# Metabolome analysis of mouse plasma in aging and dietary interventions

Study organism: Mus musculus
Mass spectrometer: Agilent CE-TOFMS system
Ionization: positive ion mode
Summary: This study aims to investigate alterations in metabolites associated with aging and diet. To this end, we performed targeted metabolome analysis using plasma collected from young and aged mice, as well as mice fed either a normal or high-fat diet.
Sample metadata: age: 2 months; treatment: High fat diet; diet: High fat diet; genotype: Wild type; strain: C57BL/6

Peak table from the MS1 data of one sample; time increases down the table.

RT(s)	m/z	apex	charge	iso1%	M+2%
225	165.021	2.5e3	-	-	-
226	297.239	2.9e3	1	25	-
227	67.138	4.1e3	-	-	-
227	425.219	6.7e3	-	-	-
227	165.063	5.9e3	-	-	-
227	164.991	3.0e3	-	-	-
227	84.959	2.3e3	-	-	-
228	85.027	5.4e3	-	-	-
228	68.021	4.1e3	-	-	-
231	297.245	2.7e3	-	-	-
231	197.229	2.6e3	-	-	-
231	385.291	2.6e3	-	-	-
232	116.996	4.6e3	-	-	-
233	67.361	2.5e3	-	-	-
234	164.984	2.5e3	-	-	-
237	66.230	8.6e3	-	-	-
237	267.228	2.2e3	-	-	-
237	66.719	3.9e3	-	-	-
237	162.990	3.4e3	-	-	-
238	64.980	2.7e3	-	-	-
239	153.031	7.2e3	-	-	-
239	68.998	5.8e3	-	-	-
239	203.078	2.3e3	-	-	-
239	64.812	2.2e3	-	-	-
240	68.076	2.5e3	-	-	-
241	164.984	2.8e3	-	-	-
243	64.877	2.3e3	-	-	-
244	182.033	3.4e3	-	-	-
245	66.578	4.8e3	-	-	-
245	162.995	3.5e3	-	-	-
247	67.380	2.6e3	-	-	-
247	116.997	4.6e3	-	-	-
248	66.230	8.2e3	-	-	-
248	162.991	3.6e3	-	-	-
249	66.253	7.9e3	-	-	-
249	67.678	2.2e3	-	-	-
249	67.030	3.4e3	-	-	-
250	68.020	4.2e3	-	-	-
250	93.053	3.5e3	-	-	-
251	297.239	2.7e3	-	-	-
251	97.202	2.5e3	-	-	-
251	67.257	2.7e3	-	-	-
251	68.076	2.5e3	-	-	-
251	67.560	2.2e3	-	-	-
252	66.028	8.7e3	-	-	-
252	107.072	3.9e3	-	-	-
253	425.220	7.0e3	-	-	-
254	68.016	3.6e3	-	-	-
255	153.035	6.1e3	-	-	-
256	162.995	3.7e3	-	-	-
257	67.025	3.5e3	-	-	-
257	66.328	6.9e3	-	-	-
257	67.578	2.2e3	-	-	-
258	87.079	2.8e3	-	-	-
259	84.961	2.4e3	-	-	-
259	162.991	3.7e3	-	-	-
261	165.014	2.5e3	-	-	-
262	117.010	2.4e3	-	-	-
263	153.031	7.1e3	-	-	-
263	116.986	3.9e3	-	-	-
263	67.484	2.4e3	-	-	-
263	93.050	4.1e3	-	-	-
263	297.246	2.4e3	-	-	-
264	183.211	2.7e3	-	-	-
265	66.376	6.4e3	-	-	-
265	66.983	3.3e3	-	-	-
266	267.235	2.2e3	-	-	-
267	68.021	4.2e3	-	-	-
267	425.213	6.7e3	-	-	-
269	66.460	5.4e3	-	-	-
269	457.346	2.6e3	-	-	-
271	107.069	4.2e3	-	-	-
273	66.969	3.4e3	-	-	-
273	122.059	3.1e3	-	-	-
273	67.427	2.4e3	-	-	-
274	203.078	2.6e3	-	-	-
274	67.370	2.5e3	-	-	-
275	135.028	2.9e3	-	-	-
275	267.228	2.6e3	-	-	-
275	67.550	2.2e3	-	-	-
276	67.503	2.3e3	-	-	-
277	87.083	2.4e3	-	-	-
278	64.019	3.0e3	-	-	-
278	68.073	2.8e3	-	-	-
279	297.239	3.3e3	-	-	-
279	67.247	2.7e3	-	-	-
279	66.314	6.9e3	-	-	-
280	164.984	2.7e3	-	-	-
281	162.991	3.9e3	-	-	-
281	425.213	7.1e3	-	-	-
281	66.700	4.4e3	-	-	-
282	68.018	4.3e3	-	-	-
283	67.025	3.2e3	-	-	-
283	67.498	2.2e3	-	-	-
284	66.921	3.3e3	-	-	-
285	66.714	4.0e3	-	-	-
285	97.203	2.5e3	-	-	-
286	87.077	2.3e3	-	-	-
287	297.245	2.6e3	-	-	-
287	67.318	2.5e3	-	-	-
287	425.220	6.9e3	-	-	-
288	116.996	4.8e3	-	-	-
288	87.080	2.3e3	-	-	-
289	66.888	3.7e3	-	-	-
289	67.295	2.7e3	-	-	-
289	153.035	6.3e3	-	-	-
289	93.050	4.2e3	-	-	-
289	182.033	3.6e3	-	-	-
290	297.239	2.6e3	-	-	-
291	68.015	4.2e3	-	-	-
291	66.837	3.8e3	-	-	-
291	67.181	3.3e3	-	-	-
291	67.427	2.3e3	-	-	-
291	64.914	2.3e3	-	-	-
292	425.213	6.5e3	-	-	-
292	267.228	2.3e3	-	-	-
293	153.031	7.2e3	-	-	-
293	68.075	2.6e3	-	-	-
293	67.351	2.6e3	-	-	-
293	67.323	2.6e3	-	-	-
294	66.019	8.6e3	-	-	-
294	66.376	6.3e3	-	-	-
295	67.025	3.2e3	-	-	-
295	66.865	3.7e3	-	-	-
295	84.962	2.5e3	-	-	-
296	162.995	3.3e3	-	-	-
297	87.078	2.4e3	-	-	-
297	64.020	3.0e3	-	-	-
298	425.219	6.7e3	-	-	-
298	165.063	5.5e3	-	-	-
298	67.370	2.5e3	-	-	-
299	385.291	2.6e3	-	-	-
299	101.013	2.2e3	-	-	-
299	64.840	2.3e3	-	-	-
300	66.024	9.0e3	-	-	-
300	68.021	4.1e3	-	-	-
300	267.234	2.2e3	-	-	-
301	425.213	6.9e3	-	-	-
301	83.149	2.6e3	-	-	-
301	107.069	4.1e3	-	-	-
301	66.813	3.9e3	-	-	-
303	67.219	3.1e3	-	-	-
303	67.564	2.2e3	-	-	-
304	162.990	4.0e3	-	-	-
304	67.021	3.3e3	-	-	-
304	64.868	2.2e3	-	-	-
305	66.282	7.4e3	-	-	-
305	182.038	2.9e3	-	-	-
305	164.984	2.6e3	-	-	-
305	385.291	2.3e3	-	-	-
306	66.606	4.7e3	-	-	-
307	64.830	2.2e3	-	-	-
307	97.216	2.7e3	-	-	-
307	64.854	2.2e3	-	-	-
309	66.559	5.1e3	-	-	-
309	297.239	2.8e3	-	-	-
311	153.035	6.7e3	-	-	-
311	179.028	3.1e3	-	-	-
311	135.028	2.6e3	-	-	-
311	117.010	2.5e3	-	-	-
312	84.962	2.5e3	-	-	-
313	93.053	3.8e3	-	-	-
313	87.081	2.3e3	-	-	-
314	182.038	2.8e3	-	-	-
315	93.050	3.5e3	-	-	-
315	153.031	6.8e3	-	-	-
317	165.014	2.7e3	-	-	-
318	267.234	2.3e3	-	-	-
319	97.171	5.1e3	-	-	-
319	83.149	2.7e3	-	-	-
319	84.959	2.4e3	-	-	-
320	297.245	2.7e3	-	-	-
321	67.266	2.7e3	-	-	-
321	153.035	6.5e3	-	-	-
321	203.078	2.3e3	-	-	-
321	51.106	2.3e3	-	-	-
322	66.436	5.8e3	-	-	-
322	66.936	3.1e3	-	-	-
323	425.219	6.7e3	1	23	-
323	197.229	2.7e3	-	-	-
323	66.766	4.0e3	-	-	-
323	67.337	2.5e3	-	-	-
325	116.996	4.6e3	-	-	-
325	67.247	2.8e3	-	-	-
325	267.228	2.3e3	-	-	-
326	66.295	7.4e3	-	-	-
326	68.998	5.7e3	-	-	-
326	66.672	4.3e3	-	-	-
326	297.239	2.6e3	1	23	-
327	165.013	2.6e3	-	-	-
329	64.017	3.3e3	-	-	-
330	385.291	2.7e3	-	-	-
331	66.230	8.2e3	-	-	-
331	66.019	8.7e3	-	-	-
331	297.245	2.7e3	-	-	-
331	68.072	2.6e3	-	-	-
332	66.888	3.6e3	-	-	-
333	66.719	4.0e3	-	-	-
334	66.653	4.4e3	-	-	-
334	162.995	3.7e3	-	-	-
